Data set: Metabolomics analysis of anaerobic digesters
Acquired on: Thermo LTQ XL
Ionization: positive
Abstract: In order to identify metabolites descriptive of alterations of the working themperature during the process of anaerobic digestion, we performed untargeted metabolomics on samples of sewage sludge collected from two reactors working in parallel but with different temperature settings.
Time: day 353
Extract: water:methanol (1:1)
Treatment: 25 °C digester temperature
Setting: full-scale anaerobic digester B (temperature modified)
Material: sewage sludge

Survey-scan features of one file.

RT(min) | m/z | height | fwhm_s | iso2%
9.78 | 104.107 | 1.5e4 | 12 | -
9.78 | 306.050 | 1.3e4 | 17 | -
9.78 | 307.043 | 1.3e4 | 16 | -
9.80 | 60.044 | 3.6e5 | 4 | -
9.80 | 260.160 | 1.7e4 | 13 | -
9.80 | 124.094 | 1.3e4 | 10 | -
9.80 | 83.060 | 9.0e3 | 11 | -
9.80 | 287.121 | 8.0e3 | 12 | -
9.81 | 88.075 | 1.4e5 | 79 | -
9.81 | 224.070 | 5.1e4 | 16 | -
9.81 | 278.955 | 1.7e4 | 37 | -
9.81 | 105.042 | 1.4e4 | 55 | -
9.81 | 406.202 | 1.2e4 | 6 | -
9.81 | 222.152 | 1.1e4 | 10 | -
9.81 | 199.180 | 1.0e4 | 17 | -
9.81 | 286.183 | 9.1e3 | 13 | -
9.83 | 286.129 | 1.6e4 | 11 | -
9.83 | 254.157 | 8.5e3 | 7 | -
9.83 | 220.075 | 8.3e3 | 8 | -
9.84 | 308.095 | 2.8e5 | 39 | -
9.84 | 178.125 | 4.0e4 | 26 | -
9.84 | 189.123 | 1.9e4 | 12 | -
9.84 | 166.113 | 1.4e4 | 12 | -
9.84 | 146.099 | 1.3e4 | 23 | -
9.84 | 156.042 | 9.5e3 | 4 | -
9.86 | 197.059 | 5.6e4 | 9 | -
9.86 | 81.988 | 2.7e4 | 4 | -
9.86 | 212.086 | 2.3e4 | 17 | -
9.86 | 593.201 | 1.4e4 | 29 | -
9.86 | 463.302 | 1.3e4 | 17 | -
9.87 | 101.071 | 7.5e4 | 10 | -
9.87 | 609.175 | 3.8e4 | 4 | -
9.87 | 246.206 | 3.2e4 | 19 | -
9.87 | 164.104 | 2.6e4 | 9 | -
9.87 | 164.115 | 2.4e4 | 8 | -
9.87 | 286.097 | 1.8e4 | 26 | -
9.87 | 164.118 | 1.8e4 | 13 | -
9.87 | 164.080 | 1.8e4 | 17 | -
9.87 | 164.140 | 1.8e4 | 16 | -
9.87 | 274.274 | 1.2e4 | 21 | -
9.87 | 164.122 | 9.4e3 | 6 | -
9.87 | 69.044 | 8.7e3 | 21 | -
9.87 | 194.665 | 8.2e3 | 22 | -
9.89 | 165.109 | 3.0e5 | 4 | -
9.89 | 166.106 | 1.6e5 | 23 | -
9.89 | 263.178 | 1.2e5 | 4 | -
9.89 | 449.216 | 1.1e5 | 4 | -
9.89 | 281.189 | 7.4e4 | 4 | -
9.89 | 164.114 | 5.9e4 | 13 | 19
9.89 | 119.089 | 3.0e4 | 6 | -
9.89 | 330.151 | 2.6e4 | 9 | -
9.89 | 164.049 | 1.6e4 | 25 | -
9.89 | 164.171 | 1.6e4 | 26 | -
9.89 | 114.091 | 1.4e4 | 18 | -
9.90 | 164.113 | 5.5e4 | 19 | 20
9.90 | 164.116 | 2.5e4 | 11 | -
9.90 | 343.023 | 1.4e4 | 6 | -
9.90 | 164.121 | 1.2e4 | 14 | -
9.92 | 222.112 | 1.7e4 | 6 | -
9.92 | 286.099 | 1.6e4 | 27 | -
9.92 | 150.094 | 9.6e3 | 33 | -
9.92 | 571.219 | 9.5e3 | 11 | -
9.92 | 151.096 | 8.7e3 | 10 | -
9.92 | 401.036 | 7.6e3 | 6 | -
9.93 | 242.087 | 2.0e4 | 18 | -
9.93 | 247.057 | 1.3e4 | 12 | -
9.93 | 326.053 | 7.9e3 | 4 | -
9.95 | 286.106 | 3.9e4 | 33 | -
9.95 | 458.350 | 1.2e4 | 5 | -
9.95 | 268.082 | 1.1e4 | 6 | -
9.96 | 458.347 | 1.8e4 | 35 | -
9.96 | 361.121 | 1.6e4 | 21 | -
9.98 | 303.076 | 1.6e5 | 12 | -
9.98 | 303.038 | 2.5e4 | 14 | -
9.98 | 613.641 | 1.6e4 | 7 | -
9.98 | 502.373 | 1.1e4 | 9 | -
9.99 | 324.086 | 1.2e4 | 19 | -
9.99 | 320.011 | 1.2e4 | 14 | -
10.00 | 304.063 | 6.9e4 | 14 | -
10.00 | 307.059 | 3.0e4 | 11 | -
10.00 | 362.104 | 1.5e4 | 14 | -
10.00 | 301.847 | 1.0e4 | 15 | -
10.02 | 605.127 | 3.4e5 | 13 | 13
10.02 | 321.090 | 4.2e4 | 8 | -
10.02 | 630.667 | 2.5e4 | 7 | -
10.02 | 82.096 | 1.4e4 | 7 | -
10.02 | 66.149 | 1.3e4 | 40 | -
10.02 | 269.101 | 1.2e4 | 16 | -
10.02 | 391.284 | 9.2e3 | 16 | -
10.02 | 79.839 | 8.0e3 | 9 | -
10.03 | 303.089 | 3.0e4 | 12 | -
10.03 | 303.031 | 1.9e4 | 11 | -
10.03 | 303.022 | 1.7e4 | 15 | -
10.03 | 158.985 | 1.1e4 | 17 | -
10.05 | 320.102 | 9.7e4 | 11 | -
10.05 | 303.053 | 7.8e4 | 10 | -
10.05 | 303.085 | 7.8e4 | 8 | -
10.05 | 303.047 | 5.5e4 | 9 | -
10.05 | 320.077 | 3.3e4 | 9 | -
10.05 | 320.111 | 3.1e4 | 17 | -
